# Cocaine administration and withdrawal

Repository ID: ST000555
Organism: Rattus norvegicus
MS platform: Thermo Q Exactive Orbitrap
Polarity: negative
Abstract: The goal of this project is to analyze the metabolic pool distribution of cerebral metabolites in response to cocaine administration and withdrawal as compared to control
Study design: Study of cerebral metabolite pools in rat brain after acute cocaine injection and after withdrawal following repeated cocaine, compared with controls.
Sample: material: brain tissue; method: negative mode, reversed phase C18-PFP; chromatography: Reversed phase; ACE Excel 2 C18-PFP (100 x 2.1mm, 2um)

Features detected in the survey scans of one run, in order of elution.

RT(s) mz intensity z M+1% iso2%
164 338.2 8.0e3 - - -
164 873.1 5.5e3 - - -
164 436.2 2.4e4 1 35 -
164 602.0 1.4e4 1 37 -
164 997.3 1.1e4 1 26 -
164 304.2 9.7e3 - - -
164 653.1 6.3e3 - - -
164 326.3 5.5e3 - - -
165 242.2 1.9e4 1 18 -
165 378.1 1.8e4 - - -
165 520.1 1.0e4 1 36 -
165 781.1 9.6e3 - - -
165 655.4 7.0e3 1 43 -
165 380.2 1.1e4 1 29 -
165 467.2 8.8e3 - - -
165 631.3 8.4e3 - - -
165 334.2 6.3e3 - - -
166 359.2 1.9e4 - - -
166 780.5 1.5e4 - - -
166 759.9 1.2e4 1 39 -
166 230.2 1.2e4 1 23 -
166 845.1 1.1e4 1 59 -
166 712.2 1.1e4 1 25 -
166 793.3 9.2e3 1 60 -
166 782.2 9.0e3 - - -
166 372.2 5.7e3 - - -
166 498.0 7.8e3 - - -
166 444.1 1.1e4 - - -
166 425.3 7.9e3 - - -
166 969.6 7.7e3 1 50 -
166 377.2 7.7e3 - - -
167 969.1 1.2e4 1 74 -
167 305.1 1.0e4 1 24 -
167 370.2 5.5e3 - - -
168 839.0 1.4e4 1 69 -
168 736.3 1.3e4 1 45 -
168 861.3 9.0e3 1 76 -
168 388.1 6.6e3 - - -
168 265.2 3.0e4 - - -
168 410.2 1.7e4 1 35 16
